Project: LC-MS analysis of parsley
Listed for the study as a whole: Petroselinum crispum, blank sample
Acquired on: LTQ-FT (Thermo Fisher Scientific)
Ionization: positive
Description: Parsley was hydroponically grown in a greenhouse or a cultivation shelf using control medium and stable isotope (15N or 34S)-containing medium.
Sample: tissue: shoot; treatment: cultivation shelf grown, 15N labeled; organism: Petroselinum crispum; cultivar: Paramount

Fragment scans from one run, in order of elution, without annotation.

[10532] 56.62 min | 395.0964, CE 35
146.9690:100 291.0612:13 377.2041:12 231.1390:6 119.0574:5 165.0080:5

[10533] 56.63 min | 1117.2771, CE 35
618.4659:100 600.4888:59 617.1589:55 955.7865:34 938.6481:22 875.2506:19 1073.2020:14 1100.6150:14 865.6802:9 450.2358:7 432.3483:7 599.5410:5

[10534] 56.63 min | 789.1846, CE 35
395.1951:100 753.2120:87 727.1619:41 771.2840:28 607.1728:27 685.2778:24 541.1873:23 625.2049:18 230.9823:17 425.2186:12 377.0644:11 255.0810:10 770.5978:7 273.0134:7 703.0755:6 745.4445:6 339.0955:6 291.2026:6

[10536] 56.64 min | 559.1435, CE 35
531.4724:100 394.7422:70 513.1136:39 293.3427:32 439.4048:29 312.3188:29 433.3657:27 325.0721:25 360.9423:25 541.0710:24 158.0910:20 245.2227:19 487.1339:18 434.7790:17 385.3333:16 463.5208:14

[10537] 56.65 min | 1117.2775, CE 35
617.2877:100 944.9502:54 1055.6187:30 1081.1377:27 1028.8740:18 404.1101:18 599.1112:5 796.1909:5

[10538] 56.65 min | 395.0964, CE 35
146.9424:100 291.1505:13 377.2023:12 165.0555:5 119.0385:5 231.0542:4

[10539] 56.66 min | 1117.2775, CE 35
617.2128:100 618.3440:66 599.4647:63 571.7603:30 919.5417:27 410.4566:21 555.3606:16 542.9464:13 449.0570:12 885.6798:8 732.4766:6 858.4873:5

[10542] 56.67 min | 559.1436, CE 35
541.4094:100 419.3318:61 394.0665:47 497.2266:41 502.4897:30 460.8704:29 395.0082:22 433.4341:20 379.1688:19 523.1371:19 317.3902:18 456.8675:17 441.2966:17 513.2169:16 463.1050:15 486.4796:14 377.3434:12 422.0438:9

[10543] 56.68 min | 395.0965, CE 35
146.9709:100 377.2120:12 291.2072:12 119.0457:5 231.0494:5 165.0700:5

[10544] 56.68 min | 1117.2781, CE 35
617.2643:100 599.2172:85 585.2826:14 841.2406:10 911.4268:9 573.3339:8 1073.5325:6 463.1269:5

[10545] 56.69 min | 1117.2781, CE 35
618.3130:100 617.2490:68 599.1497:38 449.4397:19 600.2239:15 1032.8081:10 427.2260:10 722.7066:9 1073.8616:9 431.1497:8 956.4474:6 491.4631:6 725.1178:6

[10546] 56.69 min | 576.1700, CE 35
395.0569:100 558.3421:9

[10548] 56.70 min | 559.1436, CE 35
439.3526:100 540.7043:72 473.2872:65 515.5891:54 417.3868:34 485.1396:33 497.1726:32 517.2503:31 329.2798:30 487.5526:30 219.1238:28 541.5882:26 394.1926:24 359.3000:23 514.1569:21 368.2452:21 273.1101:21 392.0459:19

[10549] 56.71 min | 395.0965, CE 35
146.9633:100 377.1999:13 291.0436:12 164.9803:5 231.1501:5 118.9621:5

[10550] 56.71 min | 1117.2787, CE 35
617.2416:100 599.1903:13 1080.5161:12 727.4604:9 1099.6667:6 655.3928:5

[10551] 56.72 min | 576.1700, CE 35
395.0432:100 558.2050:7

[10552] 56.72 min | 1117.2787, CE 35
617.3501:100 618.3606:41 599.4911:23 600.3678:22 449.0139:20 555.9825:13 631.2994:10 990.9449:9 1082.3993:7 371.9885:7 958.3604:6 407.2254:6 955.2227:4 609.8178:4 555.1458:4

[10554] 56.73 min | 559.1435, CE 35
541.4324:100 487.4659:62 379.2775:58 540.5557:51 531.5322:38 512.7991:37 287.2613:28 361.3716:26 411.1764:25 459.3483:23 393.2362:22 544.8207:21 395.1349:20 469.2892:19 229.1154:17 421.6652:17 237.0038:17 330.0159:16

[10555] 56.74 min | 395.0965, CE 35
146.9678:100 291.1962:13 377.1443:11 164.9715:5 231.1092:5 118.9177:4

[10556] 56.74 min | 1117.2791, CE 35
617.1783:100 599.4227:33 571.4714:24 449.2730:15 585.2440:13 1084.8353:12 932.1481:11 427.4256:10 787.6742:7 955.3868:6 558.2092:6 773.7928:6 1097.9631:5 467.3093:5 579.2768:5 405.1152:4

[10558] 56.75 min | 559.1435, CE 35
541.0523:100 395.2109:60 541.9385:50 455.1097:33 516.3360:30 433.3663:29 361.2169:23 532.4375:22 527.2958:21 538.1908:20 379.0714:17 469.4230:17 269.3264:17 287.0569:15 435.7336:14 513.4492:14 517.3642:12 509.9025:12

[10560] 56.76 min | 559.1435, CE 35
541.3209:100 540.0378:36 455.3138:24 378.9869:17 514.6918:15 377.2429:14 367.3683:14 395.1174:14 522.1552:13 486.4595:12 349.2850:12 228.2231:11 500.7695:11 523.1609:10 460.2571:10 515.4924:10 464.3785:9 238.2847:9

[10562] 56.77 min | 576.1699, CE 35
395.0652:100 558.4218:9 557.3311:5

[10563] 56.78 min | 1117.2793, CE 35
617.3632:100 955.4915:20 449.2881:18 599.3171:18 1055.6140:9 333.2957:8 337.4056:7 619.2650:7 1044.6855:6 1099.1575:5 675.2595:5 1073.3105:5 350.3878:4

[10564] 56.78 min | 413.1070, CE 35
395.0998:100 146.9919:5

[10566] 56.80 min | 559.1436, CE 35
541.2004:100 540.1526:60 395.1277:27 455.3862:21 379.3372:16 515.5227:15 359.2365:15 511.1352:14 397.1814:14 514.9222:12 292.1746:12 543.4225:11 509.2350:10 484.4218:10 347.3937:9 301.1413:9 531.3622:9 549.5562:9

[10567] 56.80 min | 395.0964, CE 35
146.9896:100 291.0725:14 377.1295:13 164.9522:6 119.0407:5 231.0297:5

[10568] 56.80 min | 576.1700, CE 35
395.1171:100 558.4896:13 255.1109:5 557.4306:5

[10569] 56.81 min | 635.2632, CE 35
617.3348:100 591.3089:56 616.4496:21 467.3937:13 590.4456:13

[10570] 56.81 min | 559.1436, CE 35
541.3212:100 542.2411:57 395.1672:31 438.9513:16 527.3011:15 379.2642:13 515.4852:12 523.2603:10 396.1669:10 168.9319:9 532.7161:9 372.2104:9 544.4792:9 404.8013:8 273.1785:7 311.1269:7 459.5063:7 398.1443:7

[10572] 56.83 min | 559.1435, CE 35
541.3170:100 540.5856:77 531.3440:24 523.1709:18 495.4263:18 527.3044:15 455.3167:12 529.2102:12 272.8558:12 395.2550:12 378.2724:11 379.1400:9 469.0151:9 385.2285:8 458.4045:8 460.4200:8 473.3598:8 505.4676:8

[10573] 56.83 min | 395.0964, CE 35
146.9449:100 291.1246:12 377.1288:12 165.0569:5 119.0097:5

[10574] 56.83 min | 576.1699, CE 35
395.0734:100 558.8123:8 557.4286:8

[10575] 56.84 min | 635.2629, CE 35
617.3142:100 591.3419:56 616.4684:22 467.2600:12 590.5597:12

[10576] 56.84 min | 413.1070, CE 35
395.0816:100 147.0242:5

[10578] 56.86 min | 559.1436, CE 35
541.2446:100 395.1663:39 379.2131:27 539.9581:16 361.2427:14 515.1834:13 286.9865:13 512.6780:10 523.3430:9 528.5900:8 530.2851:8 357.4038:8 335.2803:8 476.3383:8 421.4272:7 527.3698:7 485.2831:7 291.1237:7

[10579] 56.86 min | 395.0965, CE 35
146.9495:100 291.1261:14 377.1095:13 165.0872:5

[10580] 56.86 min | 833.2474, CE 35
519.1569:100 271.0684:61 433.1671:9 585.3283:4

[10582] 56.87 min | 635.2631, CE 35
617.3414:100 591.2994:54 467.2327:17 616.3362:15 590.3455:9

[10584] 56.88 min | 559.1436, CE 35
541.2083:100 540.6073:27 379.0687:17 395.1577:15 512.7529:13 377.1465:13 333.0669:11 529.0116:11 527.9503:11 287.1569:10 255.1605:9 455.3199:9 523.3005:9 359.1442:9 513.9768:8 396.1462:8 298.0686:8 467.4562:7

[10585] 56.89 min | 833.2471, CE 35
519.1870:100 271.0625:66 433.1896:9 585.2226:5

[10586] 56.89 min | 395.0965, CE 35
146.9897:100 377.1157:14 291.1432:13 118.8887:5 165.0544:4

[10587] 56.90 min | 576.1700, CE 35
395.0295:100 557.5035:11 558.4987:10 464.9969:8 447.1508:4

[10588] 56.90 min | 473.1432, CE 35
309.0770:100 146.9527:69 455.3735:32 308.3412:12 429.3333:8 446.2539:4 399.1794:4

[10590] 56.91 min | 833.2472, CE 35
519.1558:100 271.0948:64 433.2006:7 585.3444:4

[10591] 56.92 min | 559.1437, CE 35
541.2131:100 540.3760:58 395.1487:42 515.2224:28 513.0266:23 379.1186:19 549.9815:16 377.1235:14 485.4947:13 517.4725:12 291.0896:11 439.4311:11 476.8815:11 377.8595:10 542.4021:10 531.1075:10 455.2546:10 361.2206:10

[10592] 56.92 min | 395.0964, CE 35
146.9503:100 291.2246:14 377.1521:12 119.0615:4 165.0746:4

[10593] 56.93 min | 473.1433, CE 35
309.1359:100 147.0340:90 455.3316:51 454.4349:28 429.2774:17 437.1412:8 427.1038:7 165.1441:6 462.9601:6 239.0829:5 456.3334:5

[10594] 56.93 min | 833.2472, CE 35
519.1628:100 271.0992:55 433.0816:8 520.1583:7 585.2645:4

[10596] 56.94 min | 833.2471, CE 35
519.1754:100 271.0811:59 433.0923:8 585.3105:4

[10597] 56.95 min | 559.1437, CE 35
541.3010:100 540.4262:40 394.9702:36 530.9077:19 527.1660:18 513.2787:17 515.5096:15 543.0345:13 444.2814:13 476.9509:12 359.3427:10 388.9451:10 499.5692:9 427.2303:9 401.3735:9 311.0887:9 455.3445:8 441.6710:8

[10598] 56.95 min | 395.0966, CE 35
146.9560:100 377.1670:14 291.1523:13 165.0698:6 119.0132:5

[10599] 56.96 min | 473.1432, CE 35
308.9144:100 147.0848:62 455.3500:40 454.3920:17 271.2508:9 429.3132:9 427.2163:8 352.9087:5 165.0016:5 293.0358:4 444.3575:4

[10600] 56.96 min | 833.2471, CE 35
519.1970:100 271.0995:54 433.1507:8 585.2442:5

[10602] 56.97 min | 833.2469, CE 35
519.1849:100 271.0725:64 433.2089:9 585.2274:5

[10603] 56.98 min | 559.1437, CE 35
541.2811:100 540.6152:56 395.3079:27 523.2761:20 487.4061:14 287.2242:12 415.3637:11 377.3718:10 473.1119:10 513.2988:10 435.2449:9 379.4051:9 433.3209:8 514.4641:8 367.2698:8 529.5143:8 375.3883:8 421.1794:8

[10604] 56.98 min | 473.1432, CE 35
309.0541:100 146.9856:81 455.2929:38 454.5508:12 437.4613:9 165.0804:7 429.5045:7 427.2624:6 271.1021:5 225.0851:5 428.8495:5 440.3025:5 245.1252:5 200.9856:4 436.5015:4 445.4153:4

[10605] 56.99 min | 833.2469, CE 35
519.1904:100 271.0920:55 433.0932:8

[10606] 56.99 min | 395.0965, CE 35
146.9563:100 291.1630:15 377.1938:14 119.0420:6 165.0685:5

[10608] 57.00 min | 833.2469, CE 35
519.1406:100 271.0856:65 433.1710:9 585.3033:4
